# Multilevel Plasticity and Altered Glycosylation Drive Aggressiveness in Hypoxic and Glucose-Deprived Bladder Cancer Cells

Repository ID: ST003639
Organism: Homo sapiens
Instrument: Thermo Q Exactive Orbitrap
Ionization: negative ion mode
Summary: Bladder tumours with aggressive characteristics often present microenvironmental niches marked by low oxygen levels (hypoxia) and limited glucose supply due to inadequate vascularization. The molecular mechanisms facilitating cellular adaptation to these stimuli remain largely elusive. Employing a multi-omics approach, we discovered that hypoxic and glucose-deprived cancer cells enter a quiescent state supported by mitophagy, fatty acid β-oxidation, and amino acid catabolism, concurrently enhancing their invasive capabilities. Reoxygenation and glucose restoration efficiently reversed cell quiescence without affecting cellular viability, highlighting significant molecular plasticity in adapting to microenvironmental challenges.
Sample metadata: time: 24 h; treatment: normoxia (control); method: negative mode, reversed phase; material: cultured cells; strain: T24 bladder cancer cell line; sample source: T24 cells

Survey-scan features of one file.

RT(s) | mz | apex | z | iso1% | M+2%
946 | 395.842 | 1.4e5 | - | - | -
946 | 288.928 | 1.3e5 | - | - | -
946 | 336.881 | 1.2e5 | - | - | -
946 | 405.865 | 1.2e5 | - | - | -
946 | 321.873 | 1.1e5 | - | - | -
946 | 151.904 | 8.7e4 | - | - | -
947 | 225.002 | 6.2e5 | - | - | -
947 | 194.990 | 3.6e5 | - | - | -
947 | 245.951 | 1.9e5 | - | - | -
947 | 219.930 | 1.7e5 | - | - | -
947 | 198.941 | 1.2e5 | - | - | -
947 | 354.868 | 1.1e5 | - | - | -
947 | 142.951 | 1.1e5 | - | - | -
949 | 269.937 | 2.5e5 | - | - | -
949 | 370.839 | 1.7e5 | - | - | -
949 | 176.979 | 1.4e5 | - | - | -
949 | 178.962 | 1.4e5 | - | - | -
949 | 312.913 | 1.2e5 | - | - | -
949 | 295.917 | 1.0e5 | - | - | -
949 | 265.878 | 9.5e4 | - | - | -
950 | 246.966 | 2.6e5 | - | - | -
950 | 205.916 | 2.5e5 | - | - | -
950 | 252.997 | 2.2e5 | - | - | -
950 | 327.890 | 9.4e4 | - | - | -
950 | 113.024 | 8.5e4 | - | - | -
951 | 246.943 | 1.5e5 | - | - | -
951 | 215.880 | 1.5e5 | - | - | -
951 | 445.813 | 1.4e5 | - | - | -
951 | 236.914 | 1.3e5 | - | - | -
951 | 265.896 | 1.2e5 | - | - | -
951 | 435.823 | 1.2e5 | - | - | -
951 | 395.865 | 1.0e5 | - | - | -
951 | 165.915 | 1.0e5 | - | - | -
951 | 307.891 | 9.8e4 | - | - | -
951 | 176.858 | 7.4e4 | - | - | -
952 | 339.841 | 2.8e5 | - | - | -
952 | 223.963 | 2.6e5 | - | - | -
952 | 363.894 | 2.2e5 | - | - | -
952 | 521.775 | 1.3e5 | - | - | -
952 | 469.799 | 1.2e5 | - | - | -
952 | 281.885 | 1.1e5 | - | - | -
954 | 169.969 | 2.4e5 | - | - | -
954 | 369.874 | 2.4e5 | - | - | -
954 | 221.905 | 1.8e5 | - | - | -
954 | 304.909 | 1.6e5 | - | - | -
954 | 395.831 | 1.2e5 | - | - | -
954 | 357.808 | 1.2e5 | - | - | -
954 | 263.867 | 1.2e5 | - | - | -
954 | 309.880 | 1.1e5 | - | - | -
954 | 151.941 | 8.9e4 | - | - | -
954 | 277.905 | 8.8e4 | - | - | -
954 | 276.908 | 8.4e4 | - | - | -
954 | 347.850 | 8.0e4 | - | - | -
955 | 367.837 | 5.7e5 | - | - | -
955 | 335.900 | 2.5e5 | - | - | -
955 | 257.883 | 2.3e5 | - | - | -
955 | 284.902 | 2.1e5 | - | - | -
955 | 151.033 | 1.9e5 | - | - | -
955 | 170.941 | 1.8e5 | - | - | -
955 | 244.914 | 1.3e5 | - | - | -
955 | 183.925 | 1.3e5 | - | - | -
955 | 424.819 | 1.2e5 | - | - | -
955 | 393.787 | 1.0e5 | - | - | -
955 | 368.796 | 9.6e4 | - | - | -
955 | 456.770 | 8.7e4 | - | - | -
956 | 135.946 | 5.6e5 | - | - | -
956 | 178.953 | 3.3e5 | - | - | -
956 | 179.005 | 2.9e5 | - | - | -
956 | 367.787 | 2.5e5 | - | - | -
956 | 338.833 | 2.2e5 | - | - | -
956 | 366.828 | 1.8e5 | - | - | -
956 | 265.916 | 1.6e5 | - | - | -
956 | 384.826 | 1.5e5 | - | - | -
956 | 150.963 | 1.4e5 | - | - | -
956 | 346.842 | 1.2e5 | - | - | -
956 | 526.749 | 1.1e5 | - | - | -
956 | 316.872 | 1.0e5 | - | - | -
956 | 185.878 | 1.0e5 | - | - | -
956 | 388.817 | 1.0e5 | - | - | -
956 | 142.875 | 1.0e5 | - | - | -
956 | 365.841 | 9.4e4 | - | - | -
956 | 234.929 | 8.5e4 | - | - | -
956 | 137.024 | 8.4e4 | - | - | -
956 | 380.817 | 8.0e4 | - | - | -
958 | 179.042 | 4.5e5 | - | - | -
958 | 269.907 | 1.7e5 | - | - | -
958 | 285.878 | 1.5e5 | - | - | -
958 | 135.901 | 1.3e5 | - | - | -
958 | 104.920 | 1.0e5 | - | - | -
958 | 379.822 | 9.0e4 | - | - | -
958 | 162.933 | 8.3e4 | - | - | -
958 | 121.906 | 8.2e4 | - | - | -
959 | 424.785 | 4.1e5 | - | - | -
959 | 484.763 | 1.6e5 | - | - | -
959 | 158.935 | 1.3e5 | - | - | -
959 | 219.176 | 7.4e4 | - | - | -
960 | 396.790 | 3.5e5 | - | - | -
960 | 273.868 | 3.3e5 | - | - | -
960 | 145.930 | 3.2e5 | - | - | -
960 | 498.786 | 3.2e5 | - | - | -
960 | 384.839 | 1.6e5 | - | - | -
960 | 541.712 | 1.1e5 | - | - | -
960 | 155.909 | 1.0e5 | - | - | -
960 | 183.877 | 9.6e4 | - | - | -
960 | 412.772 | 9.2e4 | - | - | -
960 | 391.791 | 9.0e4 | - | - | -
960 | 386.762 | 8.3e4 | - | - | -
960 | 208.011 | 8.3e4 | - | - | -
960 | 275.918 | 7.7e4 | - | - | -
960 | 159.930 | 7.2e4 | - | - | -
962 | 395.782 | 5.1e5 | - | - | -
962 | 268.825 | 2.5e5 | - | - | -
962 | 177.941 | 2.3e5 | - | - | -
962 | 322.864 | 1.2e5 | - | - | -
962 | 198.906 | 8.9e4 | - | - | -
962 | 359.817 | 8.2e4 | - | - | -
963 | 207.940 | 9.1e4 | - | - | -
963 | 419.749 | 8.2e4 | - | - | -
963 | 122.032 | 7.9e4 | - | - | -
964 | 301.863 | 2.6e5 | - | - | -
964 | 302.821 | 2.0e5 | - | - | -
964 | 203.859 | 1.2e5 | - | - | -
964 | 171.904 | 1.1e5 | - | - | -
964 | 198.903 | 1.0e5 | - | - | -
964 | 469.782 | 1.0e5 | - | - | -
964 | 391.803 | 1.0e5 | - | - | -
964 | 186.930 | 8.7e4 | - | - | -
965 | 330.816 | 4.4e5 | - | - | -
965 | 247.840 | 3.1e5 | - | - | -
965 | 276.859 | 2.6e5 | - | - | -
965 | 295.844 | 1.8e5 | - | - | -
965 | 208.931 | 1.7e5 | - | - | -
965 | 169.898 | 1.4e5 | - | - | -
965 | 245.860 | 1.2e5 | - | - | -
965 | 274.876 | 1.0e5 | - | - | -
965 | 390.796 | 9.6e4 | - | - | -
965 | 132.922 | 8.7e4 | - | - | -
965 | 413.780 | 8.7e4 | - | - | -
965 | 303.785 | 8.4e4 | - | - | -
965 | 285.817 | 7.8e4 | - | - | -
965 | 97.959 | 7.8e4 | - | - | -
965 | 165.902 | 7.8e4 | - | - | -
965 | 153.893 | 7.6e4 | - | - | -
965 | 346.803 | 7.6e4 | - | - | -
965 | 289.855 | 7.5e4 | - | - | -
965 | 197.886 | 7.2e4 | - | - | -
965 | 146.024 | 6.8e4 | - | - | -
965 | 161.857 | 6.8e4 | - | - | -
965 | 413.842 | 6.5e4 | - | - | -
967 | 185.893 | 3.7e5 | - | - | -
967 | 291.867 | 3.4e5 | - | - | -
967 | 302.871 | 2.2e5 | - | - | -
967 | 296.865 | 1.7e5 | - | - | -
967 | 358.811 | 1.6e5 | - | - | -
967 | 515.776 | 1.4e5 | - | - | -
967 | 456.756 | 1.0e5 | - | - | -
967 | 231.854 | 1.0e5 | - | - | -
967 | 375.831 | 9.0e4 | - | - | -
967 | 92.919 | 7.8e4 | - | - | -
967 | 316.802 | 6.8e4 | - | - | -
968 | 313.814 | 6.3e5 | - | - | -
968 | 178.971 | 4.2e5 | - | - | -
968 | 152.035 | 6.6e4 | - | - | -
968 | 280.880 | 6.2e4 | - | - | -
969 | 218.886 | 1.5e5 | - | - | -
969 | 211.893 | 1.3e5 | - | - | -
969 | 198.881 | 7.5e4 | - | - | -
971 | 204.932 | 2.0e5 | - | - | -
971 | 175.978 | 1.7e5 | - | - | -
971 | 281.876 | 1.1e5 | - | - | -
971 | 194.928 | 1.0e5 | - | - | -
971 | 230.878 | 9.4e4 | - | - | -
971 | 212.897 | 9.2e4 | - | - | -
971 | 117.055 | 6.7e4 | - | - | -
972 | 167.882 | 9.3e4 | - | - | -
972 | 278.881 | 8.6e4 | - | - | -
972 | 436.818 | 5.8e4 | - | - | -
973 | 248.848 | 1.1e5 | - | - | -
973 | 311.819 | 9.1e4 | - | - | -
973 | 98.963 | 8.2e4 | - | - | -
973 | 350.859 | 6.7e4 | - | - | -
973 | 145.050 | 5.6e4 | - | - | -
975 | 226.981 | 7.3e4 | - | - | -
975 | 208.098 | 6.7e4 | - | - | -
979 | 106.943 | 5.0e4 | - | - | -
980 | 352.871 | 6.3e4 | - | - | -
980 | 502.763 | 5.7e4 | - | - | -
981 | 151.941 | 5.4e4 | - | - | -
983 | 365.885 | 8.2e4 | - | - | -
983 | 482.813 | 6.2e4 | - | - | -
983 | 207.851 | 6.0e4 | - | - | -
985 | 176.979 | 7.3e4 | - | - | -
985 | 322.853 | 6.6e4 | - | - | -
987 | 152.035 | 6.5e4 | - | - | -
988 | 213.897 | 1.0e5 | - | - | -
988 | 307.891 | 7.7e4 | - | - | -
988 | 395.831 | 7.2e4 | - | - | -
988 | 316.872 | 7.0e4 | - | - | -
988 | 165.902 | 6.6e4 | - | - | -
989 | 233.947 | 7.0e4 | - | - | -
992 | 427.786 | 6.8e4 | - | - | -
992 | 295.894 | 5.6e4 | - | - | -
992 | 167.882 | 5.0e4 | - | - | -
993 | 521.775 | 6.2e4 | - | - | -
993 | 115.920 | 5.7e4 | - | - | -
997 | 129.867 | 6.1e4 | - | - | -
999 | 121.906 | 6.5e4 | - | - | -
1000 | 304.908 | 6.9e4 | - | - | -
1000 | 151.941 | 6.2e4 | - | - | -
1000 | 482.813 | 5.5e4 | - | - | -
1000 | 97.959 | 5.1e4 | - | - | -
1001 | 186.864 | 5.0e4 | - | - | -
1002 | 148.984 | 7.2e4 | - | - | -
1002 | 454.805 | 6.2e4 | - | - | -
1004 | 346.803 | 6.5e4 | - | - | -
1004 | 92.919 | 6.2e4 | - | - | -
1005 | 207.941 | 7.3e4 | - | - | -
1005 | 226.981 | 6.4e4 | - | - | -
1005 | 290.969 | 6.3e4 | - | - | -
1005 | 226.914 | 6.0e4 | - | - | -
1008 | 146.024 | 6.3e4 | - | - | -
1008 | 435.822 | 5.7e4 | - | - | -
1009 | 202.961 | 6.2e4 | - | - | -
1010 | 179.042 | 1.7e5 | - | - | -
1010 | 82.953 | 7.0e4 | - | - | -
1010 | 248.914 | 6.2e4 | - | - | -
1012 | 178.912 | 1.1e5 | - | - | -
1012 | 152.904 | 5.9e4 | - | - | -
1012 | 252.904 | 5.5e4 | - | - | -
1013 | 379.822 | 6.8e4 | - | - | -
1014 | 233.947 | 6.2e4 | - | - | -
1016 | 179.039 | 9.4e4 | - | - | -
1017 | 482.813 | 6.6e4 | - | - | -
1017 | 184.877 | 6.5e4 | - | - | -
1017 | 277.905 | 6.2e4 | - | - | -
1017 | 207.941 | 6.2e4 | - | - | -
1017 | 326.854 | 6.1e4 | - | - | -
1018 | 178.963 | 4.8e5 | - | - | -
1018 | 313.823 | 6.1e4 | - | - | -
1020 | 150.994 | 1.5e5 | - | - | -
1020 | 178.905 | 7.1e4 | - | - | -
1020 | 288.807 | 6.3e4 | - | - | -
1020 | 186.864 | 5.7e4 | - | - | -
1021 | 178.993 | 4.5e5 | - | - | -
1021 | 178.970 | 2.4e5 | - | - | -
1021 | 207.950 | 1.3e5 | - | - | -
1021 | 96.964 | 1.0e5 | - | - | -
1021 | 363.894 | 7.3e4 | - | - | -
1021 | 295.833 | 6.4e4 | - | - | -
1021 | 255.823 | 5.8e4 | - | - | -
1022 | 307.891 | 6.9e4 | - | - | -
1022 | 289.938 | 6.5e4 | - | - | -
1022 | 435.822 | 6.2e4 | - | - | -
1022 | 322.853 | 6.0e4 | - | - | -
1022 | 392.835 | 5.7e4 | - | - | -
1024 | 174.964 | 6.9e4 | - | - | -
1024 | 115.920 | 5.9e4 | - | - | -
1025 | 172.830 | 7.9e4 | - | - | -
1025 | 372.903 | 6.7e4 | - | - | -
1025 | 176.952 | 6.2e4 | - | - | -
1026 | 424.819 | 6.9e4 | - | - | -
1028 | 118.965 | 6.5e4 | - | - | -
1028 | 226.981 | 6.4e4 | - | - | -
1029 | 178.990 | 5.1e5 | - | - | -
1029 | 150.992 | 1.9e5 | - | - | -
1029 | 96.965 | 1.2e5 | - | - | -
1029 | 316.872 | 6.3e4 | - | - | -
1029 | 357.808 | 5.6e4 | - | - | -
1032 | 178.986 | 2.1e5 | - | - | -
1032 | 150.972 | 2.1e5 | - | - | -
1032 | 179.003 | 8.2e4 | - | - | -
1032 | 456.756 | 7.3e4 | - | - | -
1032 | 150.920 | 7.1e4 | - | - | -
1032 | 207.941 | 6.7e4 | - | - | -
1032 | 583.747 | 6.5e4 | - | - | -
1032 | 456.788 | 6.2e4 | - | - | -
1032 | 228.941 | 6.0e4 | - | - | -
1033 | 178.964 | 5.3e5 | - | - | -
1033 | 174.943 | 1.5e5 | - | - | -
1033 | 207.914 | 1.4e5 | - | - | -
1033 | 96.954 | 1.2e5 | - | - | -
1033 | 190.913 | 9.6e4 | - | - | -
1033 | 146.928 | 9.6e4 | - | - | -
1033 | 214.862 | 8.7e4 | - | - | -
1033 | 174.963 | 7.2e4 | - | - | -
1033 | 224.890 | 7.1e4 | - | - | -
1033 | 295.894 | 5.9e4 | - | - | -
1034 | 174.947 | 7.6e4 | - | - | -
1037 | 190.935 | 6.6e4 | - | - | -
1037 | 158.935 | 6.1e4 | - | - | -
1038 | 178.970 | 2.3e5 | - | - | -
1038 | 150.992 | 1.8e5 | - | - | -
1038 | 174.967 | 1.3e5 | - | - | -
1038 | 207.946 | 1.2e5 | - | - | -
1038 | 146.948 | 8.5e4 | - | - | -
1038 | 190.942 | 8.1e4 | - | - | -
1038 | 290.969 | 6.0e4 | - | - | -
1038 | 322.852 | 5.6e4 | - | - | -
1038 | 265.916 | 5.2e4 | - | - | -
1040 | 336.893 | 6.3e4 | - | - | -
1042 | 186.864 | 5.9e4 | - | - | -
1044 | 178.969 | 2.1e5 | - | - | -
1044 | 178.912 | 1.1e5 | - | - | -
1044 | 397.857 | 6.5e4 | - | - | -
1044 | 152.035 | 5.6e4 | - | - | -
1044 | 242.917 | 5.4e4 | - | - | -
1045 | 179.002 | 1.1e5 | - | - | -
1046 | 483.808 | 5.3e4 | - | - | -
1049 | 311.871 | 6.1e4 | - | - | -
1049 | 263.866 | 6.1e4 | - | - | -
1049 | 435.821 | 5.9e4 | - | - | -
1049 | 154.947 | 4.7e4 | - | - | -
1051 | 456.755 | 7.0e4 | - | - | -
1051 | 182.967 | 6.0e4 | - | - | -
1051 | 208.918 | 6.0e4 | - | - | -
1051 | 174.963 | 5.6e4 | - | - | -
1053 | 583.747 | 6.3e4 | - | - | -
1053 | 307.891 | 6.1e4 | - | - | -
1053 | 248.913 | 5.7e4 | - | - | -
1054 | 217.099 | 5.2e4 | - | - | -
1055 | 179.003 | 9.1e4 | - | - | -
1055 | 142.875 | 6.1e4 | - | - | -
1057 | 150.989 | 7.1e4 | - | - | -
1057 | 202.961 | 6.4e4 | - | - | -
1057 | 218.964 | 5.8e4 | - | - | -
1057 | 296.841 | 5.2e4 | - | - | -
1057 | 226.966 | 4.5e4 | - | - | -
1058 | 176.962 | 8.2e4 | - | - | -
1058 | 268.875 | 6.0e4 | - | - | -
1059 | 208.098 | 6.0e4 | - | - | -
1061 | 436.818 | 5.7e4 | - | - | -
1061 | 207.941 | 5.5e4 | - | - | -
1061 | 295.894 | 5.4e4 | - | - | -
1062 | 456.756 | 6.8e4 | - | - | -
1062 | 483.808 | 6.0e4 | - | - | -
1062 | 178.953 | 5.7e4 | - | - | -
1062 | 316.827 | 5.5e4 | - | - | -
1063 | 242.917 | 5.4e4 | - | - | -
1063 | 198.881 | 5.2e4 | - | - | -
1065 | 161.933 | 5.4e4 | - | - | -
1066 | 277.916 | 5.8e4 | - | - | -
1067 | 150.989 | 7.6e4 | - | - | -
1067 | 145.862 | 7.1e4 | - | - | -
1067 | 289.855 | 5.6e4 | - | - | -
1069 | 469.799 | 6.4e4 | - | - | -
